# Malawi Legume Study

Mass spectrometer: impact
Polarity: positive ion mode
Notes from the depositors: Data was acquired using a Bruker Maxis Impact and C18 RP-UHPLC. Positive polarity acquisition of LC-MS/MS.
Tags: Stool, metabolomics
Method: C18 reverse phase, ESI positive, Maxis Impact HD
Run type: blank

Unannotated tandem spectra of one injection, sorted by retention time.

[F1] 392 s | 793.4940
<mzs>80.946 82.948 184.073 325.279 419.855 447.926 465.227 516.212 520.509 552.516 555.299 562.161 626.908 645.041 697.335 705.182 747.411 747.492 749.490 789.600 790.463 793.492</mzs>
<intensities>0.092 0.130 0.092 0.103 0.096 0.115 0.092 0.111 0.115 0.107 0.096 0.092 0.107 0.096 0.169 0.138 0.161 0.257 0.199 0.096 0.138 1.000</intensities>

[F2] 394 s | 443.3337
<mzs>138.065 145.082 161.102 165.926 177.014 179.103 215.109 242.939 253.096 259.014 274.919 301.156 305.225 319.232 355.138 370.224 374.828 418.954 424.264 439.822 441.217 443.334</mzs>
<intensities>0.013 0.018 0.028 0.058 0.015 0.017 0.019 0.028 0.014 0.017 0.021 0.015 0.015 0.018 0.018 0.022 0.016 0.019 0.018 0.018 0.016 1.000</intensities>

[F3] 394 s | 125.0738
<mzs>83.061 84.048 84.960 96.074 102.039 102.972 120.980</mzs>
<intensities>1.000 0.266 0.240 0.468 0.354 0.266 0.228</intensities>

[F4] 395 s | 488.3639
<mzs>123.037 135.002 173.984 194.114 197.028 216.027 220.939 257.920 274.873 284.003 292.961 330.119 365.134 393.005 445.278 456.047 468.239 476.809 485.283 488.364</mzs>
<intensities>0.066 0.066 0.066 0.062 0.073 0.100 0.073 0.066 0.062 0.135 0.062 0.093 0.073 0.073 0.085 0.124 0.085 0.085 0.089 1.000</intensities>

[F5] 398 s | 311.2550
<mzs>80.945 95.085 125.129 126.105 148.087 159.048 175.076 195.093 204.960 207.103 207.960 218.190 220.920 233.175 251.241 254.060 258.234 269.948 270.284 293.174 309.198 311.257</mzs>
<intensities>0.069 0.074 0.081 0.051 0.079 0.076 0.053 0.046 0.066 0.048 0.084 0.058 0.071 0.058 0.053 0.061 0.058 0.046 0.053 0.056 0.122 1.000</intensities>

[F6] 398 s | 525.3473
<mzs>81.030 88.040 106.048 111.118 113.057 133.083 152.004 155.007 186.121 251.061 254.979 309.225 327.202 341.306 342.309 371.148 397.222 399.156 419.259 509.416 510.415 525.351</mzs>
<intensities>0.174 0.271 0.090 0.107 0.127 0.147 0.100 0.090 0.144 0.087 0.087 0.084 0.151 0.288 0.117 0.087 0.094 0.090 0.164 0.137 0.110 1.000</intensities>

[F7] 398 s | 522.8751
<mzs>81.029 99.984 106.048 117.091 173.021 175.136 176.138 177.116 225.025 299.059 339.292 341.309 343.008 372.240 378.233 415.228 419.270 421.355 434.172 519.291 520.267 521.333</mzs>
<intensities>0.463 0.407 0.444 0.796 0.648 1.000 0.500 0.444 0.463 0.407 0.871 0.593 0.426 0.481 0.407 0.481 0.593 0.426 0.444 0.537 0.574 0.574</intensities>

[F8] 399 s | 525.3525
<mzs>88.039 110.054 175.136 176.148 177.117 206.927 225.923 234.173 277.966 291.244 307.159 327.202 337.109 341.306 342.303 361.189 421.271 437.249 445.381 509.412 522.309 525.352</mzs>
<intensities>0.099 0.055 0.047 0.052 0.059 0.050 0.046 0.055 0.063 0.056 0.059 0.106 0.049 0.165 0.062 0.062 0.105 0.049 0.055 0.141 0.059 1.000</intensities>

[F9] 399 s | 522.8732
<mzs>89.059 91.054 106.050 108.075 117.094 128.961 186.125 199.207 205.131 207.067 263.203 302.201 302.251 337.123 338.087 339.071 341.303 343.908 421.268 429.284 465.000 472.509</mzs>
<intensities>0.690 0.643 0.690 0.810 1.000 0.738 0.714 0.690 0.714 0.595 0.786 0.595 0.762 0.595 0.643 0.786 0.833 0.762 0.833 0.667 1.000 0.762</intensities>

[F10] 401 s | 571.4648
<mzs>85.099 86.103 87.045 89.059 133.085 177.112 195.972 242.224 263.954 265.070 289.207 290.080 353.217 371.220 372.207 373.238 419.187 535.280 543.911 553.387 553.433 571.457</mzs>
<intensities>0.260 0.221 0.202 0.817 0.221 0.702 0.346 0.317 0.202 0.250 0.192 0.279 0.221 0.789 0.192 0.327 0.221 0.212 0.327 0.317 1.000 0.385</intensities>

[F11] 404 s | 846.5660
<mzs>87.042 101.101 325.147 347.148 366.689 442.926 472.903 496.989 534.905 542.508 552.910 570.062 594.235 651.161 661.365 725.942 748.485 793.004 805.546 826.280 827.481 846.577</mzs>
<intensities>0.268 0.103 0.079 0.089 0.120 0.076 0.076 0.079 0.096 0.069 0.100 0.096 0.103 0.076 0.103 0.079 0.082 0.072 0.141 0.079 0.079 1.000</intensities>

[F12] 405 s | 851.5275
<mzs>128.954 213.049 262.935 277.017 287.005 315.025 361.917 374.861 407.938 479.245 515.883 619.320 651.766 678.917 712.520 722.465 803.260 805.526 847.587 848.580 849.598 851.528</mzs>
<intensities>0.039 0.040 0.044 0.050 0.042 0.045 0.045 0.053 0.042 0.044 0.039 0.050 0.050 0.058 0.050 0.045 0.067 0.081 0.086 0.067 0.047 1.000</intensities>

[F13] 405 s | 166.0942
<mzs>77.036 90.917 107.062 123.052 123.073 124.088 125.084 126.973 148.087 150.063 151.005</mzs>
<intensities>0.112 0.107 0.142 0.177 0.130 1.000 0.420 0.201 0.349 0.177 0.160</intensities>

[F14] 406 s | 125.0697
<mzs>83.060 84.042 84.957 123.086</mzs>
<intensities>1.000 0.568 0.636 0.568</intensities>

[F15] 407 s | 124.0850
<mzs>83.059 105.076 107.061 124.087</mzs>
<intensities>0.067 0.016 0.031 1.000</intensities>

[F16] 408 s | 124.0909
<mzs>83.058 113.964</mzs>
<intensities>0.889 1.000</intensities>

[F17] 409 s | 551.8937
<mzs>81.034 117.091 154.074 174.057 175.136 184.067 189.130 215.141 219.000 220.933 231.949 244.168 273.184 288.927 369.341 462.252 462.277 465.334 477.894 481.231 488.007 508.030</mzs>
<intensities>0.297 1.000 0.267 0.287 0.297 0.238 0.297 0.465 0.317 0.238 0.257 0.346 0.248 0.317 0.238 0.238 0.248 0.267 0.228 0.337 0.287 0.346</intensities>

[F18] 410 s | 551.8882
<mzs>99.080 117.089 175.137 186.129 193.082 198.951 213.155 247.045 250.204 273.184 302.206 312.856 338.109 353.195 360.748 366.996 389.256 403.157 409.115 450.203 473.312 540.167</mzs>
<intensities>0.241 1.000 0.160 0.283 0.139 0.139 0.123 0.155 0.139 0.187 0.134 0.123 0.203 0.144 0.171 0.150 0.315 0.193 0.198 0.128 0.128 0.139</intensities>

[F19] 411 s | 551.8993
<mzs>117.093 124.046 175.136 176.101 177.013 178.944 186.124 203.031 215.143 233.175 244.170 270.706 293.137 349.256 371.258 389.264 419.977 429.883 543.395 543.891 549.294 550.294</mzs>
<intensities>1.000 0.278 0.504 0.252 0.235 0.348 0.557 0.244 0.713 0.417 0.296 0.244 0.261 0.322 0.252 0.374 0.252 0.235 0.235 0.426 0.278 0.452</intensities>

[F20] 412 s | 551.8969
<mzs>81.029 99.082 109.077 117.090 148.014 175.137 176.135 186.125 204.156 233.175 244.172 255.158 291.236 302.217 313.206 329.197 339.177 377.301 509.541 510.465 510.587 532.913</mzs>
<intensities>0.537 0.704 0.500 0.926 0.500 0.667 0.648 0.852 0.556 1.000 0.500 0.481 0.833 0.556 0.500 0.481 0.759 0.500 0.556 0.593 0.537 0.593</intensities>

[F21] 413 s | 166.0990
<mzs>80.933 84.958 107.058 124.086 125.086 125.985 126.053 166.096</mzs>
<intensities>0.059 0.073 0.071 1.000 0.076 0.085 0.062 0.952</intensities>

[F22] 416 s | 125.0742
<mzs>84.054 97.017 97.076 108.044 125.070</mzs>
<intensities>0.172 0.172 0.189 0.246 1.000</intensities>

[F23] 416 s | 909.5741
<mzs>87.044 184.061 200.058 226.120 266.069 299.153 358.893 568.767 575.315 643.104 645.360 760.500 863.419 863.573 864.576 865.581 904.653 905.596 905.658 906.632 907.618 909.577</mzs>
<intensities>0.072 0.060 0.055 0.053 0.055 0.055 0.064 0.051 0.068 0.051 0.062 0.070 0.068 0.125 0.096 0.085 0.055 0.066 0.104 0.094 0.055 1.000</intensities>

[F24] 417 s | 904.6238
<mzs>87.043 142.078 145.084 158.969 215.069 221.017 226.160 231.062 249.940 269.131 283.040 337.272 365.880 417.238 466.891 504.114 529.211 538.277 711.935 863.563 887.585 904.623</mzs>
<intensities>0.174 0.106 0.162 0.106 0.136 0.119 0.123 0.089 0.089 0.102 0.132 0.111 0.140 0.094 0.094 0.098 0.102 0.123 0.149 0.400 0.098 1.000</intensities>

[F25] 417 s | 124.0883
<mzs>83.056 84.042 107.056 124.087</mzs>
<intensities>0.017 0.033 0.028 1.000</intensities>

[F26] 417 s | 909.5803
<mzs>82.945 189.095 226.942 283.154 295.116 308.963 319.976 371.244 503.893 574.948 588.596 608.793 630.922 759.534 760.467 826.489 863.318 863.563 875.420 905.618 906.636 909.574</mzs>
<intensities>0.043 0.041 0.036 0.037 0.045 0.039 0.041 0.043 0.039 0.049 0.039 0.066 0.056 0.043 0.041 0.069 0.041 0.086 0.047 0.069 0.086 1.000</intensities>

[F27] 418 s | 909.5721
<mzs>87.044 142.925 170.915 171.005 241.099 259.015 263.176 337.112 428.897 429.250 463.076 520.268 612.867 725.804 748.533 805.531 805.718 820.321 863.573 905.635 906.620 909.581</mzs>
<intensities>0.060 0.052 0.050 0.054 0.066 0.048 0.056 0.052 0.054 0.060 0.050 0.048 0.050 0.050 0.060 0.070 0.072 0.054 0.196 0.192 0.138 1.000</intensities>

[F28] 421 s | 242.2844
<mzs>161.999 174.105 179.174 184.985 197.095 199.936 242.282</mzs>
<intensities>0.076 0.049 0.056 0.056 0.062 0.042 1.000</intensities>

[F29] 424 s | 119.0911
<mzs>78.986 96.999 100.111 119.089</mzs>
<intensities>0.247 0.329 0.247 1.000</intensities>

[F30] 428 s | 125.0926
<mzs>83.059 85.047 107.071</mzs>
<intensities>1.000 0.680 0.680</intensities>

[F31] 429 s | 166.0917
<mzs>83.060 124.047 124.086 125.073 125.091 125.986 134.994 146.811 149.102</mzs>
<intensities>0.097 0.046 1.000 0.130 0.048 0.044 0.057 0.068 0.048</intensities>

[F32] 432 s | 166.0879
<mzs>84.959 108.038 121.077 124.088 125.072 148.089 151.046 162.009</mzs>
<intensities>0.044 0.048 0.056 1.000 0.062 0.083 0.042 0.049</intensities>

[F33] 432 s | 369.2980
<mzs>96.922 97.102 100.112 123.075 131.085 142.094 152.969 181.122 184.077 190.017 205.191 238.117 251.200 254.058 309.211 310.308 328.995 334.216 358.302 360.010 367.134 369.298</mzs>
<intensities>0.072 0.052 0.072 0.043 0.048 0.037 0.056 0.050 0.069 0.041 0.056 0.048 0.041 0.037 0.052 0.050 0.041 0.048 0.059 0.050 0.039 1.000</intensities>

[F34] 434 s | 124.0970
<mzs>83.057 115.965 116.965</mzs>
<intensities>1.000 0.739 0.913</intensities>

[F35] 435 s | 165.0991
<mzs>81.041 85.046 121.075 124.088 148.087 149.082</mzs>
<intensities>0.058 0.047 0.064 1.000 0.125 0.072</intensities>

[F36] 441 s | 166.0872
<mzs>84.052 109.078 124.086 125.072 132.845 148.090 149.066 150.065 151.013</mzs>
<intensities>0.088 0.042 1.000 0.171 0.108 0.112 0.056 0.078 0.066</intensities>

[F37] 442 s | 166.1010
<mzs>124.086 125.077 149.078 150.061 151.004 166.098</mzs>
<intensities>0.873 0.095 0.044 0.040 0.037 1.000</intensities>

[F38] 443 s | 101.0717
<mzs>100.109 101.034 101.070 101.097</mzs>
<intensities>0.073 0.068 1.000 0.057</intensities>

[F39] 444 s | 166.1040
<mzs>84.043 97.073 124.087 125.067 125.081 126.112 148.072 150.054</mzs>
<intensities>0.071 0.055 1.000 0.057 0.050 0.053 0.059 0.050</intensities>

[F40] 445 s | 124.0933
<mzs>81.067 83.059 92.946 95.080 115.967 117.038</mzs>
<intensities>0.441 1.000 0.339 0.356 0.373 0.542</intensities>

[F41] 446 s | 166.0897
<mzs>83.063 108.004 124.058 124.086 125.052 125.085 148.061 148.089 149.073 150.071</mzs>
<intensities>0.066 0.049 0.043 1.000 0.066 0.097 0.043 0.170 0.040 0.045</intensities>

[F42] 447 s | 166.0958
<mzs>84.028 84.041 107.059 108.063 124.088 125.076 126.051 126.084 166.098</mzs>
<intensities>0.038 0.042 0.092 0.048 0.765 0.078 0.040 0.065 1.000</intensities>

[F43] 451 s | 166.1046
<mzs>84.044 84.959 107.066 108.045 109.065 110.086 120.079 121.077 124.087 125.065 126.073 133.975 148.087 149.076 151.013</mzs>
<intensities>0.154 0.046 0.099 0.063 0.046 0.051 0.042 0.044 1.000 0.156 0.119 0.057 0.065 0.081 0.044</intensities>

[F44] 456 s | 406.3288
<mzs>102.080 126.025 200.956 209.122 211.046 216.948 221.170 251.084 265.249 305.101 337.166 360.337 399.342 406.327</mzs>
<intensities>0.091 0.067 0.070 0.079 0.076 0.106 0.058 0.076 0.061 0.070 0.052 0.221 0.055 1.000</intensities>

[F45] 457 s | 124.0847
<mzs>83.058 84.046 115.967 124.087</mzs>
<intensities>0.011 0.022 0.009 1.000</intensities>

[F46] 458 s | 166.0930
<mzs>83.060 84.044 124.087 125.087 148.085</mzs>
<intensities>0.049 0.145 1.000 0.284 0.068</intensities>

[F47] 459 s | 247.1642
<mzs>124.086 125.072 125.088 136.088 137.096 148.086 154.110 159.116 166.120 188.082 188.120 188.990 189.053 206.140 212.156 217.114 247.167</mzs>
<intensities>1.000 0.057 0.098 0.083 0.068 0.107 0.057 0.071 0.095 0.071 0.062 0.048 0.086 0.074 0.086 0.068 0.083</intensities>

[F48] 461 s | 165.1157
<mzs>84.046 123.094 124.086 125.067 125.093 148.085 165.114</mzs>
<intensities>0.116 0.073 1.000 0.043 0.045 0.127 0.384</intensities>

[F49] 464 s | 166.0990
<mzs>84.050 124.088 125.074 148.077 166.099</mzs>
<intensities>0.069 0.948 0.066 0.064 1.000</intensities>

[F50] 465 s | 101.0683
<mzs>83.083 99.005 101.072</mzs>
<intensities>0.155 0.063 1.000</intensities>

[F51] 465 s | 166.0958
<mzs>81.046 84.963 107.060 124.086 125.089 148.088 166.097</mzs>
<intensities>0.033 0.030 0.047 0.722 0.103 0.042 1.000</intensities>

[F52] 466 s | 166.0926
<mzs>84.046 107.059 124.087 125.087 148.089</mzs>
<intensities>0.061 0.042 1.000 0.083 0.122</intensities>

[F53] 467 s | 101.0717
<mzs>83.083 101.071</mzs>
<intensities>0.131 1.000</intensities>

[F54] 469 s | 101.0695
<mzs>83.085 101.071</mzs>
<intensities>0.050 1.000</intensities>

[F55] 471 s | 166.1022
<mzs>81.041 84.043 123.092 124.087 125.069 166.098</mzs>
<intensities>0.058 0.043 0.027 0.491 0.105 1.000</intensities>

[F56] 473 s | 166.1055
<mzs>85.041 124.087 125.084 143.979 148.084 149.071 150.065</mzs>
<intensities>0.057 1.000 0.200 0.080 0.051 0.053 0.095</intensities>

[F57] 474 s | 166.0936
<mzs>107.056 123.091 124.047 124.086 125.084 148.067 148.085 166.096</mzs>
<intensities>0.040 0.068 0.050 0.922 0.092 0.039 0.081 1.000</intensities>

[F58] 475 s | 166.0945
<mzs>84.045 124.086 125.084 166.098</mzs>
<intensities>0.043 0.691 0.076 1.000</intensities>

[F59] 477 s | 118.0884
<mzs>94.942 100.114 118.087</mzs>
<intensities>0.034 0.071 1.000</intensities>

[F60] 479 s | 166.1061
<mzs>82.062 107.062 124.051 124.087 125.067 126.063 140.083 149.088 150.067</mzs>
<intensities>0.051 0.046 0.053 1.000 0.103 0.053 0.067 0.080 0.057</intensities>

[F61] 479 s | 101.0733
<mzs>83.082</mzs>
<intensities>1.000</intensities>

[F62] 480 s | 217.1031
<mzs>80.934 80.948 86.060 90.974 135.055 135.089 140.995 157.073 195.242 199.121 217.103</mzs>
<intensities>0.094 0.150 0.094 0.124 0.143 0.062 0.059 0.088 0.072 0.072 1.000</intensities>

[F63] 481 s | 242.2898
<mzs>135.007 184.888 228.133 242.287</mzs>
<intensities>0.054 0.128 0.054 1.000</intensities>
